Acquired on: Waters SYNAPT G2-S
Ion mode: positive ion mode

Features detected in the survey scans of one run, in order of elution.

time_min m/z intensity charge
12.87 836.776 5.2e2 -
12.87 766.652 4.0e2 -
12.87 689.479 3.9e2 -
12.87 226.217 3.7e2 -
12.87 733.507 3.6e2 -
12.87 826.631 3.5e2 -
12.87 872.726 3.4e2 -
12.87 790.659 3.2e2 -
12.87 825.777 3.2e2 -
12.87 773.665 3.2e2 -
12.87 846.757 3.0e2 -
12.87 855.691 3.0e2 -
12.89 283.263 5.4e2 -
12.89 970.733 4.6e2 -
12.89 719.513 4.2e2 -
12.89 184.074 3.9e2 -
12.89 733.531 3.8e2 -
12.89 796.616 3.8e2 -
12.89 820.657 3.8e2 -
12.90 840.587 8.8e2 1
12.90 997.754 7.7e2 1
12.90 639.609 5.6e2 -
12.90 761.565 4.1e2 1
12.90 720.533 3.6e2 -
12.90 785.572 3.6e2 -
12.90 783.727 3.6e2 -
12.90 598.630 3.5e2 -
12.90 701.531 3.2e2 -
12.93 814.572 5.0e3 1
12.93 638.607 1.4e3 1
12.93 822.754 1.2e3 1
12.93 926.718 8.8e2 1
12.93 848.768 8.7e2 -
12.93 909.713 8.6e2 -
12.93 883.695 8.6e2 -
12.93 832.687 8.4e2 -
12.93 808.735 7.2e2 1
12.93 457.271 7.2e2 -
12.93 820.738 6.7e2 1
12.93 841.662 6.3e2 -
12.93 816.658 6.0e2 -
12.93 787.583 6.0e2 -
12.93 856.562 5.8e2 1
12.93 747.552 5.7e2 -
12.93 663.459 5.6e2 -
12.93 638.482 5.5e2 -
12.93 816.599 5.4e2 1
12.93 827.710 5.1e2 -
12.93 797.743 5.0e2 -
12.93 689.532 4.8e2 -
12.93 829.728 4.6e2 1
12.93 877.803 4.6e2 -
12.93 309.278 4.5e2 -
12.93 790.582 4.3e2 -
12.93 745.536 4.2e2 -
12.93 789.643 4.1e2 -
12.93 902.814 4.0e2 -
12.93 677.474 4.0e2 -
12.93 891.665 3.9e2 -
12.93 877.652 3.9e2 -
12.93 854.728 3.9e2 -
12.93 537.483 3.9e2 -
12.93 855.736 3.7e2 -
12.93 899.547 3.6e2 -
12.93 973.657 3.6e2 -
12.93 771.562 3.6e2 -
12.93 873.715 3.5e2 -
12.93 869.686 3.4e2 -
12.93 583.405 3.3e2 -
12.93 734.542 3.2e2 -
12.93 761.605 3.2e2 -
12.93 820.563 3.2e2 -
12.93 786.574 3.1e2 -
12.93 570.458 3.1e2 -
12.93 875.792 3.1e2 -
12.93 797.630 3.1e2 -
12.93 552.506 3.1e2 -
12.93 577.443 3.0e2 -
12.95 830.545 3.3e3 1
12.95 845.696 1.1e3 1
12.95 810.755 8.2e2 -
12.95 897.734 5.8e2 -
12.95 821.619 5.6e2 -
12.95 919.698 5.0e2 -
12.95 754.691 4.1e2 -
12.95 787.620 4.0e2 -
12.95 199.181 4.0e2 -
12.95 782.726 3.5e2 -
12.95 856.726 3.5e2 -
12.95 577.518 3.0e2 -
12.97 815.574 2.3e3 -
12.97 843.682 1.3e3 -
12.97 661.500 4.2e2 -
12.97 884.710 3.6e2 -
12.97 745.594 3.4e2 -
12.97 841.676 3.4e2 -
12.97 678.477 3.2e2 -
12.97 594.370 3.1e2 -
12.97 720.519 3.0e2 -
12.97 804.653 3.0e2 -
12.98 952.728 2.4e3 1
12.98 882.687 1.4e3 -
12.98 688.477 9.0e2 -
12.98 871.718 8.0e2 -
12.98 705.504 7.0e2 -
12.98 909.694 4.9e2 -
12.98 549.487 4.8e2 -
12.98 788.583 4.6e2 1
12.98 755.497 4.3e2 -
12.98 825.769 4.2e2 -
12.98 813.640 4.1e2 -
12.98 177.112 3.1e2 -
13.00 908.706 2.3e3 1
13.00 817.671 7.1e2 -
13.00 250.178 3.5e2 -
13.00 903.616 3.2e2 -
13.00 874.784 3.1e2 -
13.00 827.627 3.1e2 -
13.00 575.506 3.1e2 -
13.02 323.059 5.1e3 1
13.02 908.702 2.3e3 1
13.02 838.661 9.7e2 1
13.02 382.996 9.6e2 -
13.02 398.972 3.2e2 -
13.03 420.042 1.5e3 -
13.03 864.676 9.8e2 1
13.03 304.300 7.8e2 -
13.03 575.499 5.5e2 -
13.03 187.145 5.2e2 -
13.03 172.094 5.1e2 -
13.03 240.232 5.0e2 -
13.03 929.628 4.2e2 -
13.05 131.064 6.3e2 -
13.05 150.113 5.8e2 -
13.05 189.114 3.6e2 -
13.05 621.358 3.1e2 -
13.07 255.220 5.0e3 -
13.07 124.087 1.4e3 -
13.07 194.118 1.1e3 -
13.07 122.071 6.8e2 -
13.07 148.087 3.6e2 -
13.09 105.954 3.1e2 -
13.10 103.956 6.1e2 -
13.12 144.992 3.8e3 -
13.15 1170.138 7.0e3 -
13.15 1040.122 6.8e3 -
13.15 1169.449 5.7e3 -
13.15 1181.832 5.4e3 -
13.17 1100.780 7.6e3 -
13.17 933.259 7.5e3 -
13.22 1176.394 7.4e3 -
13.22 1169.259 6.5e3 -
13.23 230.890 3.9e3 -
13.23 116.975 3.5e3 -
13.25 260.889 1.8e3 -
13.29 115.965 8.0e2 -
13.29 131.986 7.0e2 -
13.29 141.983 3.7e2 -
13.30 100.957 4.9e2 -
13.30 258.887 4.6e2 -
13.34 125.987 7.3e2 -
13.34 158.962 3.6e2 -
13.35 116.951 4.9e2 -
13.35 347.817 3.8e2 -
13.35 174.992 3.8e2 -
13.35 232.891 3.7e2 -
13.37 277.891 5.6e2 -
13.37 289.914 3.0e2 -
13.39 237.934 3.1e2 -
13.41 137.988 1.2e3 -
13.41 276.884 5.1e2 -
13.41 247.893 5.0e2 -
13.41 392.814 4.8e2 -
13.41 322.889 3.2e2 -
13.44 126.972 3.9e2 -
13.47 190.934 4.0e2 -
13.49 114.958 3.8e2 -
13.50 201.887 4.5e2 -
13.50 114.971 3.0e2 -
13.52 159.957 1.4e3 -
13.52 115.967 4.7e2 -
13.55 130.978 4.7e2 -
13.55 275.887 3.1e2 -
13.57 209.939 5.7e2 -
13.61 112.956 4.2e2 -
13.64 117.936 3.2e2 -
13.66 195.912 5.2e2 -
13.66 173.984 5.1e2 -
13.66 130.967 3.5e2 -
13.74 102.013 3.2e2 -
13.89 145.030 3.7e2 -
13.89 103.009 2.9e2 -
14.21 173.984 3.3e2 -
14.45 171.149 3.0e2 -
14.50 145.030 3.3e2 -
14.61 114.959 3.7e2 -
